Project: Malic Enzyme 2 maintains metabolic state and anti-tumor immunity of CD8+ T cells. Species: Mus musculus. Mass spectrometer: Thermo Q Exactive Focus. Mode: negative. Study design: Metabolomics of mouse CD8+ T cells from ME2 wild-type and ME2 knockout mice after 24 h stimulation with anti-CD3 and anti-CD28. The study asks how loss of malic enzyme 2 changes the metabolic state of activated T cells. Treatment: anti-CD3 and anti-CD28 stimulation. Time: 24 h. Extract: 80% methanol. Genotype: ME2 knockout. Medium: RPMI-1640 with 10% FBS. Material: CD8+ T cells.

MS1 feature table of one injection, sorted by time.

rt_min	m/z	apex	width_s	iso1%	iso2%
9.32	171.015	1.6e5	17	-	-
9.32	315.002	1.6e5	11	-	-
9.34	75.009	7.5e5	9	-	-
9.35	160.977	9.8e5	33	-	-
9.35	247.014	4.5e5	19	-	-
9.35	530.111	3.0e5	9	28	-
9.37	146.966	1.2e6	17	-	-
9.37	270.975	3.7e5	9	-	-
9.37	206.981	2.7e5	14	-	-
9.37	286.091	2.3e5	10	-	-
9.38	90.028	1.2e6	6	-	-
9.38	171.028	3.9e5	20	-	-
9.38	346.962	2.3e5	10	-	-
9.40	187.010	1.2e6	8	14	16
9.40	102.957	1.7e5	9	-	-
9.40	129.976	1.6e5	7	-	-
9.40	352.979	1.4e5	10	-	-
9.41	284.991	4.4e5	12	-	-
9.41	159.015	1.6e5	16	-	-
9.43	102.020	6.6e5	4	10	-
9.43	240.049	4.1e5	5	-	-
9.43	202.027	2.4e5	17	-	-
9.43	212.024	2.1e5	10	-	-
9.43	192.959	1.9e5	14	-	-
9.43	242.980	1.4e5	16	-	-
9.44	201.026	2.0e6	16	7	15
9.44	129.056	4.7e5	51	-	-
9.44	220.996	3.8e5	17	-	-
9.44	272.009	3.6e5	6	-	-
9.44	374.993	2.6e5	8	29	-
9.44	360.977	2.3e5	10	-	-
9.44	143.072	2.2e5	94	-	-
9.44	211.988	1.8e5	7	-	-
9.44	185.119	1.5e5	20	-	-
9.44	264.947	1.4e5	10	-	-
9.46	94.981	7.2e5	7	-	-
9.46	196.023	7.0e5	8	8	-
9.46	286.025	5.1e5	7	12	-
9.46	301.042	2.2e5	9	-	-
9.46	187.991	2.0e5	13	-	-
9.46	132.982	1.9e5	20	-	-
9.46	281.100	1.5e5	6	-	-
9.46	183.993	1.5e5	9	-	-
9.46	308.007	1.5e5	9	-	-
9.47	279.060	1.3e6	7	11	-
9.47	106.041	8.9e5	4	-	-
9.47	146.046	4.4e5	11	-	-
9.47	299.007	4.3e5	13	26	-
9.47	226.004	3.9e5	8	-	-
9.47	116.036	2.4e5	11	-	-
9.47	211.002	2.1e5	12	-	-
9.47	142.975	1.4e5	23	-	-
9.47	253.045	1.4e5	6	-	-
9.49	174.993	1.3e6	17	-	-
9.49	213.013	1.2e6	13	-	-
9.49	121.030	1.2e6	27	10	-
9.49	167.021	7.3e5	4	-	-
9.49	150.018	4.3e5	13	-	-
9.49	232.021	3.3e5	12	-	-
9.49	323.024	2.4e5	10	-	-
9.50	112.986	1.5e6	6	-	-
9.50	210.039	8.8e5	12	9	-
9.50	116.929	8.2e5	13	-	-
9.50	287.053	8.0e5	13	14	-
9.50	165.020	5.6e5	16	14	-
9.50	185.994	5.3e5	13	-	-
9.50	227.961	4.7e5	8	-	-
9.50	111.020	4.7e5	13	-	-
9.50	194.906	3.0e5	6	-	-
9.50	141.924	2.9e5	270	-	-
9.50	112.923	2.6e5	176	-	-
9.50	162.983	1.6e5	111	-	-
9.50	144.067	1.4e5	14	-	-
9.52	187.098	3.5e5	18	-	-
9.52	137.036	2.9e5	12	-	-
9.52	190.010	1.7e5	13	-	-
9.53	255.982	2.2e5	14	-	-
9.55	207.976	1.7e5	14	-	-
9.55	128.039	1.7e5	13	-	-
9.55	114.921	1.4e5	139	-	-
9.55	141.020	1.4e5	9	-	-
9.56	121.030	1.2e6	7	-	-
9.56	134.895	9.5e5	15	-	-
9.56	124.008	6.5e5	3	-	-
9.56	86.025	1.4e5	29	-	-
9.58	94.981	1.6e6	7	-	-
9.58	167.021	1.4e6	8	6	-
9.58	136.892	3.4e5	13	-	-
9.58	135.030	3.3e5	17	-	-
9.58	92.928	2.7e5	16	-	-
9.58	232.966	1.6e5	21	-	-
9.61	102.020	1.3e6	16	4	-
9.61	194.906	3.9e5	11	-	-
9.61	74.025	3.2e5	16	-	-
9.61	186.998	1.9e5	9	-	-
9.63	236.953	2.2e5	17	-	-
9.63	204.086	2.0e5	16	-	-
9.64	116.929	6.0e5	7	-	-
9.64	204.971	1.5e5	16	-	-
9.64	162.968	1.5e5	33	-	-
9.66	94.981	2.0e6	5	-	-
9.66	275.032	2.3e5	11	-	-
9.67	203.083	1.7e6	16	-	-
9.67	119.017	1.4e6	14	-	-
9.67	146.966	1.2e6	9	-	-
9.67	199.171	1.1e6	35	-	-
9.67	106.041	8.9e5	4	-	-
9.67	355.074	1.7e5	9	27	-
9.67	109.041	1.6e5	4	-	-
9.69	127.001	2.1e6	4	-	-
9.69	121.030	9.7e5	4	-	-
9.69	289.102	6.8e5	11	17	-
9.69	333.092	1.4e5	11	-	-
9.70	126.003	6.0e5	6	-	-
9.70	279.233	3.6e5	229	-	-
9.72	273.125	1.8e5	10	-	-
9.72	311.169	1.6e5	65	-	-
9.73	229.135	1.1e6	9	15	-
9.73	329.095	1.9e5	10	-	-
9.75	114.936	1.8e6	35	3	43
9.75	121.030	9.3e5	10	-	-
9.75	236.079	4.4e5	8	-	-
9.75	79.957	4.1e5	20	-	-
9.75	246.075	3.1e5	14	16	-
9.75	84.991	1.6e5	37	-	-
9.76	271.004	1.3e6	16	-	-
9.76	147.045	6.0e5	17	12	-
9.76	176.984	3.5e5	17	-	-
9.76	373.085	2.8e5	10	-	-
9.76	232.060	1.9e5	10	-	-
9.76	125.007	1.7e5	18	-	-
9.76	183.963	1.6e5	16	-	-
9.76	273.000	1.4e5	14	-	-
9.76	249.022	1.3e5	11	-	-
9.78	208.985	9.7e5	19	-	-
9.78	310.997	1.6e5	11	-	-
9.79	181.966	4.8e5	17	-	-
9.79	191.995	2.8e5	17	-	-
9.79	269.965	1.9e5	16	-	-
9.79	376.969	1.6e5	13	-	-
9.79	418.002	1.4e5	15	-	-
9.81	146.966	1.3e6	10	-	-
9.81	182.032	5.4e5	10	-	-
9.81	211.002	3.0e5	10	-	-
9.81	139.026	2.1e5	12	-	-
9.81	179.038	1.7e5	22	-	-
9.82	119.017	1.5e6	12	-	-
9.84	127.001	2.0e6	6	-	-
9.84	176.984	3.7e5	9	-	-
9.84	154.948	2.1e5	23	-	-
9.85	73.030	7.0e5	43	-	-
9.91	114.936	1.3e6	3	-	-
9.91	185.994	6.3e5	4	-	-
9.91	126.905	5.4e5	4	-	-
9.93	297.014	3.0e5	13	-	-
9.94	426.057	4.8e5	8	-	-
9.94	448.039	2.1e5	8	-	-
9.94	422.029	1.9e5	8	-	-
9.96	275.032	2.2e6	8	8	8
9.96	210.039	2.0e6	9	11	-
9.96	114.936	1.7e6	13	-	-
9.96	171.139	8.4e5	20	-	-
9.96	116.935	7.9e5	19	-	-
9.96	301.042	5.6e5	8	11	-
9.96	226.004	2.6e5	9	-	-
9.96	257.078	2.1e5	5	-	-
9.96	581.110	1.9e5	5	-	-
9.96	291.006	1.5e5	9	-	-
9.98	127.001	1.9e6	11	-	-
9.98	196.023	8.1e5	8	13	-
9.98	286.025	4.4e5	8	-	-
9.98	430.085	3.9e5	7	22	-
9.98	323.024	3.4e5	10	-	-
9.98	452.067	2.4e5	6	-	-
9.98	182.989	2.3e5	253	-	-
9.98	577.082	1.9e5	6	-	-
9.98	295.034	1.9e5	7	-	-
9.98	272.009	1.7e5	8	-	-
9.99	146.046	9.6e5	7	6	-
9.99	121.030	8.7e5	13	-	-
9.99	150.017	6.5e5	11	11	-
9.99	281.112	4.4e5	8	-	-
9.99	187.991	2.6e5	9	-	-
9.99	227.961	2.0e5	7	-	-
10.01	236.079	5.8e5	8	11	-
10.01	308.099	3.4e5	8	23	-
10.01	192.053	1.5e5	6	-	-
10.01	202.027	1.4e5	18	-	-
10.02	157.124	5.2e5	82	-	-
10.02	243.063	2.5e5	22	-	-
10.02	250.145	1.7e5	108	-	-
10.02	246.005	1.4e5	12	-	-
10.04	232.021	3.8e5	12	-	-
10.04	207.976	2.2e5	11	-	-
10.04	190.010	1.8e5	13	-	-
10.05	279.922	2.2e5	13	-	-
10.05	255.982	2.1e5	8	-	-
10.07	111.020	7.9e5	3	-	-
10.07	283.164	1.5e5	11	-	-
10.08	119.947	2.8e5	9	-	-
10.08	134.895	2.7e5	5	-	-
10.08	187.073	2.2e5	5	-	-
10.08	170.080	2.1e5	12	-	-
10.08	92.928	2.0e5	25	-	-
10.08	204.971	1.8e5	30	-	-
10.08	94.925	1.4e5	7	-	-
10.10	111.020	1.2e6	6	5	-
10.10	106.041	1.1e6	4	-	-
10.10	176.984	4.9e5	17	-	-
10.10	109.041	1.6e5	8	-	-
10.10	173.057	1.5e5	6	-	-
10.11	76.970	6.4e5	57	-	-
10.11	269.965	2.1e5	15	-	-
10.11	95.980	1.6e5	22	-	-
10.11	228.932	1.5e5	19	-	-
10.13	119.017	1.7e6	16	6	-
10.13	187.098	4.4e5	6	-	-
10.13	130.086	2.9e5	16	-	-
10.13	201.021	2.1e5	38	-	-
10.13	179.038	1.9e5	12	-	-
10.13	115.077	1.8e5	102	-	-
10.14	121.030	7.9e5	6	-	-
10.17	114.936	1.5e6	9	-	-
10.17	205.160	3.8e5	71	-	-
10.17	196.995	3.3e5	49	-	-
10.19	83.025	1.0e6	88	-	-
10.19	109.041	3.7e5	5	-	-
10.19	132.057	3.0e5	5	-	-
10.19	91.030	2.9e5	5	-	-
10.19	82.030	1.5e5	4	-	-
10.20	119.017	1.6e6	4	-	-
10.20	151.061	3.4e5	24	-	-
10.20	154.948	2.3e5	46	-	-
10.22	146.966	1.6e6	16	-	-
10.22	141.015	3.2e5	10	-	-
10.22	242.177	1.8e5	72	-	-
10.23	121.030	8.4e5	6	-	-
10.26	114.936	1.5e6	5	-	-
10.28	119.017	1.5e6	18	-	-
10.28	172.958	6.6e5	10	-	-
10.30	116.935	7.2e5	27	-	-
10.30	212.075	5.5e5	268	-	-
10.30	176.984	4.1e5	8	-	-
10.30	119.947	3.1e5	34	-	-
10.33	165.020	1.6e5	29	-	-
10.36	179.038	1.8e5	10	-	-
10.37	116.973	1.9e5	78	-	-
10.40	114.936	1.2e6	6	-	-
10.40	79.957	1.8e5	16	-	-
10.40	232.966	1.4e5	44	-	-
10.42	73.030	6.4e5	32	-	-
10.43	127.001	1.9e6	5	-	-
10.43	265.148	1.5e5	25	-	-
10.46	146.966	1.2e6	5	-	-
10.46	132.057	3.2e5	6	-	-
10.46	109.041	3.1e5	7	-	-
10.46	91.030	2.6e5	7	-	-
10.46	124.052	2.1e5	5	-	-
10.46	107.036	2.0e5	6	-	-
10.46	145.052	1.9e5	6	-	-
10.46	120.057	1.8e5	6	-	-
10.46	134.036	1.5e5	6	-	-
10.46	181.072	1.5e5	4	-	-
10.46	118.041	1.5e5	7	-	-
10.49	198.075	4.1e5	16	8	-
10.49	277.084	1.6e5	51	-	-
10.51	212.091	1.3e6	13	10	-
10.51	215.065	2.6e5	15	-	-
10.51	283.164	1.8e5	7	-	-
10.52	288.077	3.8e5	16	13	-
10.52	188.046	2.0e5	16	-	-
10.54	114.936	1.4e6	6	-	-
10.54	121.030	8.7e5	16	-	-
10.54	181.072	2.1e5	5	-	-
10.57	94.981	1.2e6	5	-	-
10.57	119.017	1.1e6	6	-	-
10.57	83.025	6.7e5	17	-	-
10.57	130.086	2.3e5	5	-	-
10.58	114.936	1.4e6	9	-	-
10.58	146.966	1.3e6	8	-	-
10.58	176.984	2.5e5	10	-	-
10.62	232.925	1.4e5	24	-	-
10.66	158.911	1.4e5	15	-	-
10.69	146.966	1.3e6	6	-	-
10.69	236.993	2.5e5	37	-	-
10.71	231.979	1.6e5	21	-	-
10.71	217.010	1.5e5	14	-	-
10.72	121.030	9.0e5	15	-	-
10.72	132.057	1.4e5	18	-	-
10.74	215.052	2.3e5	126	-	-
10.75	218.007	1.7e6	18	3	-
10.75	146.966	1.2e6	6	-	-
10.75	217.010	2.5e5	7	-	-
10.75	291.008	1.3e5	22	-	-
10.77	264.946	2.9e5	63	-	-
10.77	366.994	1.5e5	18	-	-
10.77	217.048	1.3e5	14	-	-
10.78	220.996	6.2e5	66	9	-
10.78	284.991	3.0e5	64	-	-
10.78	143.992	1.9e5	21	-	-
10.78	359.016	1.5e5	12	-	-
10.80	299.007	1.2e6	64	-	-
10.80	148.044	7.1e5	7	8	5
10.80	156.991	6.0e5	103	-	-
10.80	374.993	5.6e5	11	11	-
10.80	187.010	4.6e5	71	19	-
10.80	219.008	3.8e5	65	-	-
10.80	188.972	3.5e5	24	-	-
10.80	381.010	2.9e5	18	-	-
10.80	192.959	2.0e5	25	-	-
10.80	123.902	1.7e5	47	-	-
10.80	84.009	1.5e5	16	-	-
10.81	106.041	9.2e5	5	6	-
10.81	176.984	2.3e5	13	-	-
10.81	230.047	2.2e5	19	-	-
10.83	130.088	1.9e6	14	-	-
10.83	174.993	1.7e6	27	-	-
10.84	160.977	2.7e5	75	-	-
10.84	177.088	1.7e5	5	-	-
10.86	142.021	6.0e5	6	-	-
10.86	143.021	1.8e5	114	-	-
10.87	94.981	1.3e6	18	-	-
10.87	271.004	6.8e5	6	-	-
10.87	206.011	6.5e5	18	-	-
10.87	367.106	3.1e5	8	12	-
10.87	269.965	1.7e5	6	-	-
10.89	114.936	1.2e6	11	-	-
10.89	75.009	5.2e5	26	-	-
10.89	79.957	3.0e5	9	-	-
10.90	119.017	1.0e6	22	-	-
10.90	71.014	3.3e5	34	-	-
10.93	121.030	8.6e5	9	-	-
10.95	181.072	5.0e5	17	-	-
10.96	116.935	6.1e5	65	-	-
10.96	176.984	2.7e5	6	-	-
10.98	146.966	7.8e5	5	-	-
10.98	180.067	5.0e5	38	-	-
11.01	94.981	1.0e6	5	-	-
11.01	252.970	1.5e5	83	-	-
11.03	146.966	9.3e5	26	-	-
11.04	121.030	9.5e5	7	-	-
11.04	106.041	8.6e5	5	-	-
11.04	176.984	2.5e5	5	-	-
11.07	171.139	8.6e5	8	-	-
11.07	284.268	8.2e5	324	-	-
11.10	114.936	1.2e6	18	-	-
11.10	180.067	9.5e5	7	-	-
11.10	181.072	6.3e5	9	-	-
11.12	179.056	1.5e6	44	-	-
11.12	94.981	1.1e6	6	-	-
11.12	253.218	3.4e5	63	-	-
11.13	256.996	3.0e5	65	-	-
11.13	176.984	2.1e5	30	-	-
11.15	121.030	9.7e5	11	-	-
11.16	181.072	5.0e5	4	-	-
11.16	141.021	1.5e5	34	-	-
11.18	75.009	4.9e5	24	-	-
11.18	218.999	2.2e5	42	-	-
11.18	158.911	1.6e5	18	-	-
11.18	211.002	1.6e5	10	-	-
11.19	171.139	8.4e5	13	-	-
11.19	322.968	1.6e5	40	-	-
11.22	338.999	2.3e5	57	-	-
11.25	83.025	9.3e5	83	-	-
11.25	132.057	2.9e5	6	-	-
11.25	109.041	2.7e5	5	-	-
11.25	91.030	2.2e5	6	-	-
11.25	145.052	1.6e5	6	-	-
11.28	126.003	6.4e5	13	-	-
11.34	116.072	5.8e5	26	-	-
11.36	114.936	1.1e6	7	-	-
11.36	181.072	9.9e5	12	-	-
11.36	202.029	2.4e5	19	-	-
11.37	71.014	4.3e5	31	-	-
11.37	156.913	3.4e5	169	-	-
11.37	314.946	1.7e5	62	-	-
11.39	305.024	2.3e5	43	-	-
11.40	179.056	1.6e6	8	-	-
11.40	119.017	1.1e6	40	-	-
11.40	121.030	1.0e6	19	-	-
11.40	128.035	3.9e5	3	-	-
11.40	191.995	3.2e5	29	-	-
11.40	279.922	2.1e5	28	-	-
11.40	126.012	2.1e5	11	-	-
11.42	75.009	1.0e6	10	-	-
11.42	79.957	6.6e5	10	-	-
11.42	217.010	2.2e5	24	-	-
11.42	266.019	1.4e5	20	-	-
11.44	180.067	1.6e6	26	-	-
11.44	208.985	9.6e5	32	-	-
11.44	84.009	1.9e5	20	-	-
11.44	430.115	1.8e5	7	-	-
11.45	115.040	6.3e5	61	-	-
11.45	255.072	1.6e5	10	-	-
11.45	492.134	1.5e5	6	-	-
11.47	364.000	3.3e5	19	-	-
11.47	125.005	1.6e5	27	-	-
11.48	283.029	2.2e5	44	-	-
11.48	267.981	2.1e5	19	-	-
11.48	141.021	1.6e5	19	-	-
